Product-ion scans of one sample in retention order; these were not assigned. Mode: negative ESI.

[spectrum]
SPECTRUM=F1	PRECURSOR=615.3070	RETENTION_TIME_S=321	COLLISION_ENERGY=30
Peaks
571.292,14
615.312,100

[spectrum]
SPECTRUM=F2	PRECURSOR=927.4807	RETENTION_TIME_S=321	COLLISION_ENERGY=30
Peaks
927.440,30
927.474,100

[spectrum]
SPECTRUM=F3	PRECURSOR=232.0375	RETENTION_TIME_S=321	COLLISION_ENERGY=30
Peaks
57.979,96
112.009,100
124.008,70

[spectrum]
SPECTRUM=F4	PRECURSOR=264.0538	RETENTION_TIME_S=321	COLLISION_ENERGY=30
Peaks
48.976,10
59.014,94
89.022,28
96.040,38
162.024,87
164.015,100

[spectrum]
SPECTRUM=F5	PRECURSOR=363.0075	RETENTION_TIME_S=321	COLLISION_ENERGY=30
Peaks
60.993,3
162.014,7
162.023,22
238.860,100
238.882,3

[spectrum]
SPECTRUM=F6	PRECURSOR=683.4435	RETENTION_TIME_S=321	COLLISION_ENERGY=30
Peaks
683.438,100
683.460,8
683.482,12

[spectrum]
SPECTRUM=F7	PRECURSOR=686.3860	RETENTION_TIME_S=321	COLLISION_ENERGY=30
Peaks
642.360,100
642.388,30
668.379,8

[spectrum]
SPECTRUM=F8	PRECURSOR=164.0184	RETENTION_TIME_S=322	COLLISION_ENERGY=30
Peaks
50.971,100

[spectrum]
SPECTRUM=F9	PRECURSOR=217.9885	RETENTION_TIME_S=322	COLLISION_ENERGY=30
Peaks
59.015,74
60.017,100

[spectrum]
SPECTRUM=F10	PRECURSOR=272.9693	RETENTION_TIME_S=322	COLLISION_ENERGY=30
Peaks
59.014,100
131.002,83
132.985,8
156.979,36
173.035,38
174.989,10

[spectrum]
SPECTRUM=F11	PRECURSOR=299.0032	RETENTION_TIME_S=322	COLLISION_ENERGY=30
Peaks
59.014,100
98.948,53
102.968,4
154.908,5
156.935,12
157.037,24
198.897,33
201.021,26
236.862,66

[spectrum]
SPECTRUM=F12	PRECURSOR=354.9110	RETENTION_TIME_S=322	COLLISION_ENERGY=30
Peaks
59.013,100
114.967,4
156.934,5
156.990,56
158.957,70
159.014,77

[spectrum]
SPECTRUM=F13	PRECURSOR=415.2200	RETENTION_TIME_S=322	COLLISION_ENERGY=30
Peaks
74.022,25
156.989,45
162.031,9
174.990,95
217.004,100
220.896,53
300.189,62

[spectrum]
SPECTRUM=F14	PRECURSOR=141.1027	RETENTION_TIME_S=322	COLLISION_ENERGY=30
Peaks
59.015,100

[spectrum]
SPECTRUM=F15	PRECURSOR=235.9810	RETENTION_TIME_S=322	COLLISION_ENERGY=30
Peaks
71.013,23
79.957,48
120.919,59
152.024,100

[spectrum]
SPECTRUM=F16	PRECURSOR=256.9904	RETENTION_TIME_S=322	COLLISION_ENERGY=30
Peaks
59.014,100
60.993,9
114.977,11

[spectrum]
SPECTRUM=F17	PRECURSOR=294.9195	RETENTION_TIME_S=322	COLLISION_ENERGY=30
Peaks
57.035,5
59.014,100
59.048,5
94.980,4
98.952,4
114.928,7
123.081,5
132.936,24
170.886,25
182.916,8
188.899,13
236.860,13
238.863,16
251.125,37

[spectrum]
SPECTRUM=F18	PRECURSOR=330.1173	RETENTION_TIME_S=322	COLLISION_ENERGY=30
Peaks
59.012,6
141.102,12
166.095,3
183.123,100
233.985,7

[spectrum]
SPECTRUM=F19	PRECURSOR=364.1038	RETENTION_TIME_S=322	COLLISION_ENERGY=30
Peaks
162.019,71
162.025,100

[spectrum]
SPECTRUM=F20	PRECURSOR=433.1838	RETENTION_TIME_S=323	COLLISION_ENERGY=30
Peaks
48.976,3
59.015,3
162.022,100
236.864,23
270.849,13

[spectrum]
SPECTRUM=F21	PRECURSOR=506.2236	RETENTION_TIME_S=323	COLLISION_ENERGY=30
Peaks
128.033,42
171.074,23
171.089,23
198.046,32
215.062,34
231.042,26
236.862,9
249.056,100
331.117,10
398.199,34
462.199,25

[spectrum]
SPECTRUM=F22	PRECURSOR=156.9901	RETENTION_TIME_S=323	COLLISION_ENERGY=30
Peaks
59.015,100

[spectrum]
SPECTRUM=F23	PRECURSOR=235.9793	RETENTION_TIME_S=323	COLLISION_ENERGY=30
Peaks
59.013,68
94.984,100
135.032,16
189.983,19
190.986,57

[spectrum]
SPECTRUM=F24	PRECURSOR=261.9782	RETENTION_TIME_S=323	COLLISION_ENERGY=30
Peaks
48.977,15
100.026,3
162.021,100

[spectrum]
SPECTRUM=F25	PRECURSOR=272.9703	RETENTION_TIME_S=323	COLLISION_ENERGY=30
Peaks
59.014,100
131.002,30
132.979,45
156.983,11
174.992,23

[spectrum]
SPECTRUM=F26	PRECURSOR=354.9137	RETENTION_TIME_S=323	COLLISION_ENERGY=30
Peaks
59.014,100
114.978,7
156.990,16
158.961,21
159.015,15

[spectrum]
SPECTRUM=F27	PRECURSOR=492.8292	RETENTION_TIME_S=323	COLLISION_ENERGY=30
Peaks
59.015,30
156.990,100
198.899,26
198.942,21
198.961,26
252.891,50
270.836,37
294.898,64
296.856,26
296.915,45
296.934,13
332.852,14
350.864,21

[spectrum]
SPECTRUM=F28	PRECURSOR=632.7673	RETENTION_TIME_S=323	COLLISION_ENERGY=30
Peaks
336.839,25
338.933,73
374.768,100
392.788,59
464.722,23
472.735,33
472.767,41

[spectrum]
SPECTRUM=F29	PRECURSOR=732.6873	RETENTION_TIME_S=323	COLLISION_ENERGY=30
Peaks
430.737,14
430.756,20
472.743,37
474.727,19
474.751,12
528.717,100
546.662,13
570.737,36
572.739,27
590.717,5
626.693,76
702.305,5

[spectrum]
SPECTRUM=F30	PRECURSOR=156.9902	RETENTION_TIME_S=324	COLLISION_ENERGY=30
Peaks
59.014,100

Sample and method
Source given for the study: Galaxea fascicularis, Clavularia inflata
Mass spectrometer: ABI Sciex 6600 TripleTOF
Method: HILIC, negative mode
Material: whole coral holobiont
Treatment: heat stress (33 °C)
Time: 72 h
Dataset: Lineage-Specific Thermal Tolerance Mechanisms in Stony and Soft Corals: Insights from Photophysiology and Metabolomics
